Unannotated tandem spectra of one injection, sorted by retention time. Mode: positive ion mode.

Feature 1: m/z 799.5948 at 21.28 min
184.0462, 0.18
206.2406, 0.07
400.3402, 0.15
445.2486, 0.07
479.4679, 0.07
484.3590, 0.07
495.2021, 0.08
497.9664, 0.16
513.2538, 0.07
519.2046, 1.00
609.5126, 0.08
617.4863, 0.10
622.0175, 0.06
630.3596, 0.08
667.5936, 0.06
701.5616, 0.07
725.5618, 0.50
726.6675, 0.23
737.7124, 0.08
738.5911, 0.54
739.7787, 0.21
740.5247, 0.19
741.4764, 0.41
747.9518, 0.09
757.0797, 0.09
769.2384, 0.07
781.5652, 0.49
782.4407, 0.34

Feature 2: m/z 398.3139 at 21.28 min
96.1057, 0.12
103.0756, 0.15
104.9252, 0.11
127.0762, 0.13
165.8254, 0.12
212.9491, 0.10
306.2484, 0.78
311.1680, 0.12
319.8144, 0.13
339.2497, 1.00

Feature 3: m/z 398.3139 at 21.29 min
137.1035, 0.05
198.9925, 0.12
223.2086, 0.06
237.2254, 0.07
245.2495, 0.06
255.2276, 0.14
271.2376, 0.07
280.0936, 0.05
289.1715, 0.09
299.0786, 1.00
299.9307, 0.08
306.1968, 0.19
307.1316, 0.06
309.3486, 0.05
310.2009, 0.05
322.9828, 0.04
324.3160, 0.08
325.2252, 0.34
335.2344, 0.10
338.2917, 0.12
339.2692, 0.48
340.4009, 0.14
353.1836, 0.13
353.8242, 0.04
356.2775, 0.04
363.2751, 0.12
380.3210, 0.55
381.1993, 0.83

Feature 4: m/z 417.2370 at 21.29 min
120.9653, 0.13
176.9911, 1.00
319.1926, 0.07
337.2687, 0.14
343.1915, 0.36
357.2883, 0.04
399.2246, 0.06

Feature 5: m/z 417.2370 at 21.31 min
176.9469, 0.84
197.2207, 0.04
217.0532, 0.06
223.2218, 0.03
229.1602, 0.04
247.2931, 0.04
269.1436, 0.11
305.2071, 0.08
307.2318, 0.05
319.1544, 0.07
320.3156, 0.04
325.2206, 0.04
327.2995, 0.05
329.1999, 0.05
337.2993, 0.04
342.1684, 0.04
343.1821, 1.00
354.3270, 0.23
357.2809, 0.08
358.2631, 0.05
360.3609, 0.04
361.2944, 0.14
369.3024, 0.20
371.3095, 0.04
372.3844, 0.06
381.3276, 0.08
399.2459, 0.97
400.3375, 0.15

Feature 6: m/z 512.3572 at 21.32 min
183.9595, 0.18
184.9853, 0.06
186.0490, 0.05
439.3247, 0.11
451.2085, 0.03
467.3475, 0.02
492.3041, 0.05
494.2832, 1.00
495.3732, 0.06

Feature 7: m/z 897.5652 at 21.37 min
184.0718, 0.32
266.2818, 0.09
274.9543, 0.06
284.2930, 0.23
292.9655, 0.16
299.9856, 0.14
317.9964, 0.19
330.9796, 0.41
348.9909, 0.11
417.2331, 0.19
460.2676, 0.12
484.2025, 0.14
509.2346, 0.08
515.1954, 0.16
522.2234, 0.11
533.2118, 0.10
540.2292, 0.56
553.2136, 0.13
558.2404, 0.19
571.2240, 1.00
583.2667, 0.09
589.2407, 0.09
614.2681, 0.07
762.4584, 0.09
780.4688, 0.08
793.4554, 0.18
811.4658, 0.24
854.5254, 0.07

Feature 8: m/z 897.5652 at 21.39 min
399.3901, 0.03
417.2737, 0.09
460.2487, 1.00
461.1276, 0.03
583.2686, 0.36
614.2562, 0.21
712.7373, 0.08
805.4928, 0.09
836.4692, 0.36
854.6219, 0.10
866.6467, 0.03
879.6647, 0.05
880.7034, 0.03

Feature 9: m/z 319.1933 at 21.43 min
123.1242, 0.09
137.0663, 0.05
149.1687, 0.13
151.0823, 0.28
163.1088, 0.16
164.1528, 0.08
177.2164, 0.10
191.2047, 0.14
195.1639, 0.06
205.2322, 0.06
207.2247, 0.22
221.2345, 0.36
235.2343, 0.14
237.1257, 0.07
255.3172, 0.06
259.2372, 0.33
261.0667, 0.07
262.2997, 0.09
263.2812, 0.16
269.2619, 0.20
273.2242, 0.16
274.1438, 0.10
276.1505, 0.24
277.2235, 0.05
282.2970, 0.10
283.2988, 0.08
301.2450, 1.00
302.2118, 0.33

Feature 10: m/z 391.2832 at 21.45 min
71.0953, 0.12
113.0581, 0.24
148.9668, 0.87
167.0375, 0.18
195.1902, 0.02
260.9883, 0.21
275.1615, 0.02
277.0457, 0.02
279.1143, 1.00
299.3533, 0.05
305.3203, 0.02
331.3982, 0.03
346.2736, 0.04
373.2546, 0.18
374.2805, 0.05

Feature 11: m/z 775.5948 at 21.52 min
184.0547, 0.19
391.2943, 0.13
435.2116, 0.12
473.4111, 0.19
494.1978, 0.31
495.2506, 0.32
513.3126, 0.11
589.7625, 0.10
600.4489, 0.12
623.3607, 0.12
652.6521, 0.14
677.6576, 0.17
681.3915, 0.21
701.4750, 1.00
702.5393, 0.19
712.5276, 0.13
714.8596, 0.14
715.5447, 0.29
716.6848, 0.25
718.6012, 0.15
731.5754, 0.10
739.4532, 0.18
743.4873, 0.09
744.9817, 0.16
757.4983, 0.45
758.7266, 0.44
760.5656, 0.10
767.0535, 0.14

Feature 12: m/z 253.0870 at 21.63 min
138.0646, 0.22
139.0759, 0.03
140.1531, 0.04
156.0820, 0.03
165.1471, 0.02
178.2003, 0.17
193.1394, 0.08
194.1837, 0.03
195.1169, 0.17
196.1340, 0.62
207.2112, 0.04
210.2484, 0.05
211.1084, 0.17
217.1762, 0.06
221.2298, 0.03
235.1643, 1.00
236.1708, 0.38

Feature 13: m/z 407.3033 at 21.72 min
190.1661, 0.04
201.0853, 0.03
203.1958, 0.06
204.1605, 0.06
213.0917, 0.04
215.1180, 0.06
216.1400, 0.05
217.1785, 0.09
230.2158, 0.05
231.2390, 0.04
286.2076, 0.05
287.1822, 0.06
295.1581, 0.08
296.2054, 0.12
297.2017, 0.29
311.2130, 0.03
313.2846, 0.22
314.1967, 0.43
315.2005, 1.00
319.2143, 0.03
325.2446, 0.14
332.2421, 0.04
333.2663, 0.09
361.2238, 0.06
387.3013, 0.04
388.2809, 0.05
389.2585, 0.75
390.2543, 0.04

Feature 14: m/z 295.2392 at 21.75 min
159.1457, 0.03
161.0660, 0.03
165.1346, 0.02
171.0190, 0.18
173.1622, 0.03
175.1229, 0.02
179.0819, 0.04
183.0775, 0.03
185.0272, 0.06
197.0177, 0.03
199.0056, 0.08
203.0588, 0.15
211.0592, 0.04
213.1046, 0.07
221.1414, 0.02
223.1183, 0.02
225.1357, 0.05
227.1746, 0.03
239.1800, 0.06
241.1791, 0.03
249.2236, 0.03
253.1150, 0.05
259.0971, 0.06
267.2399, 0.03
277.1407, 1.00

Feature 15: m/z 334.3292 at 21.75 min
130.1272, 0.78
132.1713, 0.63
166.8836, 0.66
179.1905, 0.64
181.1683, 0.60
182.1934, 0.58
305.2923, 1.00

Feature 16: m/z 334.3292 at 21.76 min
89.0936, 0.05
97.0646, 0.05
107.0097, 0.67
113.1220, 0.04
149.0857, 0.03
157.1679, 0.03
169.1288, 0.04
197.1451, 0.03
215.1569, 0.04
223.1320, 0.03
225.1498, 0.04
237.1398, 0.04
243.2278, 0.04
251.2026, 0.03
262.2274, 0.03
263.2201, 0.03
269.0964, 0.03
271.1104, 0.06
274.1471, 0.05
277.3154, 0.11
278.2261, 0.07
288.0702, 0.03
289.1760, 1.00
291.1654, 0.05
292.2092, 0.03
298.3024, 0.03
316.2716, 0.32
317.1860, 0.33

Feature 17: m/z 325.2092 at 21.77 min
109.1305, 0.04
113.0406, 0.04
150.9904, 0.04
167.1137, 0.04
169.2143, 0.03
197.0957, 0.04
211.1866, 0.05
215.1927, 0.14
227.9678, 0.05
231.1339, 0.04
233.1715, 0.29
237.1428, 0.04
251.1909, 0.09
252.1807, 0.03
255.2452, 0.04
263.2478, 0.05
265.1395, 0.07
266.1412, 0.04
267.1197, 0.16
269.1410, 0.04
279.2554, 0.07
280.0830, 0.05
283.1794, 0.06
284.1004, 0.04
289.2101, 0.11
290.1312, 0.04
307.1526, 1.00
308.1572, 0.20

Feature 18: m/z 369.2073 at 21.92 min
106.1421, 0.04
133.1240, 0.04
135.0372, 0.06
147.0467, 0.06
149.0879, 0.05
161.0260, 0.04
215.1799, 0.04
226.0197, 0.04
229.2252, 0.08
233.2151, 0.07
239.1213, 0.04
259.1085, 0.05
271.2201, 0.04
273.3143, 0.07
277.1519, 0.28
281.0878, 0.14
282.2733, 0.05
295.2459, 0.61
297.2145, 0.05
309.1488, 0.15
311.2703, 0.08
313.2833, 0.12
323.2071, 0.04
324.2890, 0.04
327.0466, 0.17
333.1991, 0.07
351.1881, 1.00
352.1790, 0.09

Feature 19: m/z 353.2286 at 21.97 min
123.1191, 0.04
137.1688, 0.04
147.0819, 0.03
151.1497, 0.04
159.0522, 0.03
165.1273, 0.06
167.1011, 0.03
171.1297, 0.03
177.1505, 0.04
179.1233, 0.03
181.2322, 0.04
191.1828, 0.03
195.1611, 0.05
223.2487, 0.04
233.1455, 0.05
243.2180, 0.16
261.1998, 0.50
263.2342, 0.05
279.2562, 1.00
293.1225, 0.05
297.1806, 0.07
307.2130, 0.04
308.3714, 0.03
317.2066, 0.04
318.2342, 0.03
321.1593, 0.04
335.2248, 0.61
336.2717, 0.25

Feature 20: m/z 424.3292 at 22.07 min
111.1171, 0.53
135.1142, 0.38
175.8946, 0.40
209.7961, 0.37
310.3080, 0.58
339.3315, 0.57
353.3492, 1.00
365.2664, 0.81
381.9925, 0.44

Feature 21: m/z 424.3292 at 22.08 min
216.0938, 0.05
225.0432, 0.08
245.1509, 0.05
294.1801, 0.04
295.0518, 0.13
308.2724, 0.03
310.3524, 0.04
315.3232, 0.11
325.2123, 0.05
333.1598, 0.05
336.2758, 0.04
338.2216, 0.05
343.1541, 0.04
348.8646, 0.04
353.3965, 0.14
361.3248, 0.06
364.2549, 0.07
365.2401, 0.10
366.1161, 0.06
368.2283, 0.03
378.3575, 0.04
379.1514, 0.15
382.4410, 0.05
388.4198, 0.07
389.3693, 0.07
406.2821, 0.44
407.2305, 1.00
408.2887, 0.04

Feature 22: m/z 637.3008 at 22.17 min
337.0211, 0.08
393.0837, 0.17
469.1148, 0.06
525.1763, 0.43
581.2391, 1.00
637.3012, 0.11

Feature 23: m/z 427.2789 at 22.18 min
111.0437, 0.01
144.1010, 0.01
265.2483, 0.01
324.3199, 0.01
367.2811, 0.02
368.2839, 0.01
392.7806, 0.01
427.2783, 1.00

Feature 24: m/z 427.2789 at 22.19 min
110.9268, 0.07
129.0710, 0.13
241.1823, 0.03
247.1488, 0.06
255.1219, 0.05
265.2783, 0.12
266.1884, 0.06
269.1194, 1.00
283.2494, 0.12
287.2581, 0.24
298.1765, 0.05
311.1638, 0.10
324.3716, 0.16
353.1911, 0.14
363.2657, 0.03
365.2936, 0.03
367.2287, 0.72
368.2335, 0.32
369.1125, 0.03
391.2384, 0.04
409.2359, 0.16

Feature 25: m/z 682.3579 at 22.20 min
393.0834, 0.04
525.1757, 0.19
581.2386, 1.00
637.3007, 0.46

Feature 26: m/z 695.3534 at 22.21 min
184.0746, 1.00
281.1950, 0.08
327.1775, 0.10
365.2423, 0.16
427.3530, 0.09
487.4535, 0.09
499.3095, 0.08
510.0764, 0.12
529.3571, 0.11
548.4805, 0.12
571.4903, 0.08
575.5685, 0.12
591.4011, 0.14
597.5150, 0.26
610.3151, 0.11
619.3337, 0.19
621.2741, 0.08
635.4734, 0.17
636.6265, 0.13
637.4770, 0.20
649.3818, 0.08
651.5114, 0.11
663.4846, 0.16
667.4050, 0.18
676.5370, 0.23
677.4673, 0.67
678.5993, 0.14
686.7811, 0.12

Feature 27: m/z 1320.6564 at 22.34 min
403.3268, 0.60
547.3801, 0.34
659.2607, 0.21
661.2970, 0.56
678.3544, 0.77
968.8893, 0.86
975.2032, 0.78
1059.1534, 0.94
1132.3867, 0.80
1173.4868, 0.23
1217.7129, 1.00
1239.4451, 0.74
1240.6503, 0.15
1247.8031, 0.37
1264.9218, 0.47
1290.5815, 0.44
1296.5596, 0.17

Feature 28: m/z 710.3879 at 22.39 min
183.9688, 0.03
449.0787, 0.02
546.3696, 0.02
580.3174, 0.03
594.5229, 0.03
607.1711, 0.17
612.5840, 0.04
632.5736, 0.03
635.4848, 0.03
637.3605, 1.00
638.4788, 0.03
651.3389, 0.05
652.2399, 0.02
665.2811, 0.04
675.3726, 0.03
678.4611, 0.05
681.7988, 0.02
692.4252, 0.16
693.5118, 0.04

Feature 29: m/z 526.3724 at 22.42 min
184.0487, 0.22
185.0322, 0.09
186.0396, 0.06
469.1335, 0.22
470.1216, 1.00
470.9723, 0.03
507.3976, 0.03
508.3800, 0.29

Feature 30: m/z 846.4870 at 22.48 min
183.9844, 0.17
210.1490, 0.11
283.1566, 0.03
483.3011, 0.05
520.3003, 0.02
547.5548, 0.03
573.5187, 0.06
608.2596, 0.02
659.4067, 0.05
660.4324, 0.05
661.6069, 1.00
662.4688, 0.04
705.5797, 0.04
716.3311, 0.02
743.1995, 0.02
748.4062, 0.03
786.6761, 0.06
792.7954, 0.03
802.4047, 0.02
810.5081, 0.06
811.6967, 0.03
816.6497, 0.03
828.5956, 0.17
829.6931, 0.09

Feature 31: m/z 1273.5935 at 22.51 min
469.0981, 0.03
525.2406, 0.13
581.2891, 0.41
637.2930, 1.00
638.3250, 0.03

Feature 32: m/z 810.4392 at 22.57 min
174.1575, 0.24
183.9984, 1.00
185.2365, 0.03
208.0388, 0.03
477.5110, 0.03
498.4355, 0.04
524.3168, 0.04
572.4123, 0.03
603.6018, 0.06
625.5740, 0.48
627.7479, 0.04
659.4406, 0.05
660.4717, 0.06
669.4714, 0.09
707.2827, 0.08
720.2849, 0.03
723.5345, 0.04
728.6896, 0.04
747.5220, 0.04
750.5929, 0.22
751.5175, 0.33
752.6311, 0.04
758.4868, 0.05
765.4960, 0.05
772.5594, 0.04
780.6333, 0.07
792.5035, 0.33
793.5831, 0.07

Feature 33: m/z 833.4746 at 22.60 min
184.0350, 0.16
194.9944, 0.15
196.1844, 0.38
197.2114, 0.22
355.1691, 0.33
356.1036, 0.23
470.4079, 0.13
504.1722, 0.14
505.1563, 0.13
578.2374, 0.22
604.4571, 0.18
648.5459, 0.37
650.6050, 0.22
659.2960, 0.45
660.2570, 0.23
661.4065, 0.19
759.5087, 0.14
773.3672, 0.51
774.6322, 1.00
775.4265, 0.18
781.8914, 0.15
788.4669, 0.14
790.5555, 0.19
797.6260, 0.12
801.3408, 0.19
805.2455, 0.15
814.1511, 0.13
815.5325, 0.82

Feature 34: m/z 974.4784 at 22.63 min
269.9375, 0.10
337.2085, 0.09
344.2062, 0.05
446.2818, 0.09
546.1717, 0.06
581.4598, 0.07
628.7179, 0.30
637.3765, 0.37
652.1546, 0.20
653.4784, 0.26
655.8240, 0.20
656.6547, 1.00
657.3781, 0.19
659.3860, 0.24
673.7345, 0.26
765.0798, 0.21
796.9701, 0.13
808.3921, 0.23
826.6364, 0.28
827.6532, 0.18
846.4827, 0.20
869.4801, 0.10
899.7372, 0.12
904.9238, 0.23
915.6528, 0.55
943.7421, 0.18
946.8226, 0.18
956.6807, 0.47

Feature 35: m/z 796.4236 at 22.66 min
184.1485, 0.34
423.2064, 0.11
477.4661, 0.12
501.4212, 0.14
512.3353, 0.11
524.6230, 0.11
546.3186, 0.13
593.6423, 0.13
611.6459, 0.15
637.1271, 0.15
639.1408, 0.13
652.4791, 0.11
655.6395, 0.95
659.3127, 0.31
660.3979, 0.41
693.4576, 0.25
709.5101, 0.14
712.0608, 0.17
720.4470, 0.10
722.3669, 0.11
735.2435, 0.18
736.4021, 1.00
737.3865, 0.70
738.5380, 0.12
777.7646, 0.11
778.4547, 0.98
779.5549, 0.35
787.2283, 0.10

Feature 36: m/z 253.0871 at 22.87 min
137.1369, 0.03
138.0172, 0.29
140.1129, 0.02
154.1131, 0.03
156.1839, 0.06
177.0790, 0.03
178.1331, 0.19
178.9988, 0.03
181.1026, 0.02
193.1011, 0.06
194.0803, 0.05
195.0690, 0.13
196.1195, 0.72
197.1021, 0.03
207.0949, 0.03
209.1552, 0.03
210.2218, 0.04
211.0520, 0.19
217.2129, 0.07
235.1246, 1.00
236.1227, 0.42

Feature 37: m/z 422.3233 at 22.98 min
157.0242, 0.02
168.9880, 0.03
271.2795, 0.11
272.2549, 0.02
295.3120, 0.18
299.0279, 0.02
309.2142, 0.03
313.3249, 0.29
325.2668, 0.02
341.1837, 0.08
359.1930, 0.05
362.1942, 0.06
363.2885, 0.09
364.1847, 0.03
377.3073, 0.24
386.3160, 0.03
387.3065, 0.20
404.3711, 0.22
405.2675, 1.00

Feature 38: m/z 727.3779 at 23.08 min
219.1142, 0.07
231.2472, 0.05
283.2820, 0.03
291.2475, 0.02
346.2051, 0.08
347.2501, 0.06
413.3915, 0.03
421.2645, 0.04
450.3668, 0.04
513.3572, 0.03
545.4285, 0.02
579.4939, 0.03
586.5864, 0.05
606.2128, 0.03
607.7366, 0.03
609.3186, 0.04
629.5052, 0.12
653.3826, 0.03
662.0552, 0.04
664.6305, 0.03
667.5857, 0.06
668.4642, 0.19
669.3427, 1.00
695.8613, 0.04
697.3719, 0.03
709.4275, 0.26
710.5255, 0.03
718.1526, 0.05

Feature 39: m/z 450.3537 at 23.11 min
127.1112, 0.10
133.0742, 0.07
264.3105, 0.08
271.2552, 0.07
336.2943, 0.10
339.0121, 0.06
344.3568, 0.06
351.1751, 0.11
366.3909, 0.10
368.1817, 0.08
369.4432, 0.09
375.3096, 0.06
376.4135, 0.56
388.3974, 0.09
390.3874, 0.55
391.3582, 0.86
392.2432, 0.15
393.0622, 0.15
394.0900, 1.00
401.1554, 0.13
405.3493, 0.46
406.3638, 0.09
408.2171, 0.09
414.4562, 0.09
415.3643, 0.10
421.0206, 0.19
432.4743, 0.53
433.3104, 0.52

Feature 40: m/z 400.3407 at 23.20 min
85.0191, 0.08
199.0229, 0.04
239.1678, 0.12
255.2558, 0.03
256.2397, 0.05
272.3226, 0.02
299.1545, 0.10
300.1410, 0.16
309.3078, 0.02
311.3016, 0.07
319.2343, 0.03
326.2899, 0.02
337.1723, 0.05
341.2678, 1.00
342.2931, 0.12
355.3635, 0.06
365.3225, 0.04
382.2354, 0.24
383.3810, 0.10

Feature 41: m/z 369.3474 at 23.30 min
85.0677, 0.92
161.0660, 0.11
175.1732, 0.12
179.2144, 0.11
217.1718, 0.12
221.1585, 0.11
229.1992, 0.17
237.2633, 0.13
243.2390, 0.43
257.2950, 0.12
259.2860, 0.14
267.2454, 0.94
277.2103, 0.30
280.9982, 0.67
285.2696, 0.15
287.3247, 0.21
295.1935, 0.13
298.2530, 0.10
309.1679, 0.32
310.0322, 0.25
311.3260, 0.33
313.2078, 0.30
326.2007, 0.18
327.0728, 0.54
328.1418, 0.11
339.8940, 0.14
351.3152, 1.00
352.2838, 0.48

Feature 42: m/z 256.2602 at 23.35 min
72.0654, 0.03
113.0583, 0.06
153.0412, 0.04
154.1521, 0.04
156.1712, 0.16
163.0938, 0.04
165.2064, 0.03
168.1320, 0.09
171.0751, 0.02
185.2150, 0.10
195.2509, 0.04
196.1922, 0.19
199.1447, 0.03
200.1582, 0.07
202.0972, 0.06
206.2343, 0.05
210.2583, 0.02
211.1860, 0.08
214.1528, 0.14
214.8937, 0.05
224.1537, 0.02
228.1715, 0.02
238.2520, 1.00
239.2026, 0.41
240.2357, 0.03

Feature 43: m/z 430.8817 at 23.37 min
175.1070, 0.03
201.2081, 0.04
215.1409, 0.04
227.2035, 0.03
229.1438, 0.04
237.1889, 0.03
239.1859, 0.03
241.1295, 0.08
243.1447, 0.05
255.1530, 0.08
269.2962, 0.04
297.2133, 0.05
309.1702, 0.05
311.2105, 0.09
318.9115, 0.05
321.1488, 0.41
339.2193, 1.00
340.0475, 0.03
342.0610, 0.03
343.1135, 0.04
349.2347, 0.03
357.3701, 0.06
370.2795, 0.05
371.2603, 0.23
372.1763, 0.04
385.2058, 0.04
413.3123, 0.40
415.2719, 0.07

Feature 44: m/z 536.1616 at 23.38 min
104.1064, 1.00
105.1096, 0.04
184.0720, 0.08
195.0565, 0.05
223.0694, 0.04
232.0747, 0.02
240.0976, 0.09
299.0596, 0.03
341.3028, 0.11
342.3062, 0.03
356.1993, 0.09
356.7004, 0.05
365.2042, 0.05
365.7056, 0.05
490.3106, 0.09
491.3127, 0.04
497.3107, 0.03
506.3578, 0.37
507.3600, 0.13
508.3204, 0.08
509.3233, 0.04
526.3464, 0.04
526.8477, 0.08

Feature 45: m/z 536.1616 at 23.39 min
184.0419, 0.04
196.1227, 0.03
240.1186, 0.03
281.0073, 0.15
341.3122, 0.03
356.3209, 0.30
357.1946, 0.05
365.4475, 0.05
490.3808, 0.07
491.4207, 0.05
497.0398, 0.14
497.8890, 0.06
499.0495, 0.02
503.1277, 0.23
506.2239, 0.53
507.1971, 0.19
508.2889, 0.02
518.3864, 0.31
519.1543, 0.62
526.5884, 1.00
527.4305, 0.33

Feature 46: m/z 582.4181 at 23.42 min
469.9825, 0.03
522.9762, 0.02
524.3301, 1.00
525.2423, 0.11
526.1836, 0.40
527.2006, 0.06
564.7333, 0.03

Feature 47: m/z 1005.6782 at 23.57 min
464.4065, 0.03
482.3906, 0.52
496.5788, 0.03
506.3519, 0.09
524.4191, 1.00
526.4335, 0.03
538.3744, 0.03
542.2822, 0.04
584.4943, 0.04
585.4452, 0.10
605.6200, 0.03
608.6104, 0.03
627.3740, 0.03
640.1813, 0.03
674.7746, 0.04
690.2269, 0.03
723.0531, 0.09
825.6482, 0.03
901.9086, 0.03
921.9026, 0.02
944.6191, 0.04
946.5363, 0.07
987.5746, 0.26

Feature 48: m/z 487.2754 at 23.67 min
146.9188, 0.19
293.2220, 0.01
341.2942, 0.22
342.3943, 0.04
363.2540, 0.04
427.2883, 0.01
442.1931, 0.01
443.2719, 0.08
444.3937, 0.01
469.3348, 0.02
487.2708, 1.00

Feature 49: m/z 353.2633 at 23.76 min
95.1342, 0.06
109.0111, 0.13
113.0233, 0.10
123.1470, 0.29
125.0319, 0.06
151.1161, 0.14
165.1253, 0.13
193.1935, 0.15
223.1320, 0.09
233.2365, 0.07
261.2245, 0.10
270.1665, 0.08
275.3283, 0.08
278.1454, 0.06
279.2645, 0.26
290.2202, 0.14
293.1745, 0.36
295.1855, 0.64
296.2407, 0.10
297.2766, 0.10
307.3011, 0.10
309.2309, 0.08
317.2551, 0.16
318.2174, 0.07
325.3777, 0.07
334.2353, 0.12
335.2297, 1.00
336.2420, 0.23

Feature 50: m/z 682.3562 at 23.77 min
184.0719, 0.23
185.0756, 0.05
186.0762, 0.02
393.0818, 0.03
525.1757, 0.18
581.2386, 1.00
637.3010, 0.43

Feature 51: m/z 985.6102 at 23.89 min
96.9110, 0.03
184.0719, 0.08
247.9343, 0.03
277.8549, 0.03
292.9654, 0.05
317.9961, 0.12
330.9792, 0.05
335.3689, 0.03
341.3022, 0.19
348.9890, 0.04
352.7794, 0.03
377.7750, 0.03
409.6835, 0.03
442.3671, 0.03
504.2963, 0.07
509.9348, 0.04
541.2112, 0.14
559.2238, 0.27
566.2437, 0.11
584.2550, 0.44
597.2385, 0.50
602.2680, 0.10
615.2496, 0.17
765.0394, 0.03
785.9150, 0.03
863.4976, 1.00
881.5091, 0.35
897.7134, 0.03

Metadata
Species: Mus musculus
Method: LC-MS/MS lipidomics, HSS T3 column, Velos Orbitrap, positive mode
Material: lung
Strain: C57BL/6J
Title: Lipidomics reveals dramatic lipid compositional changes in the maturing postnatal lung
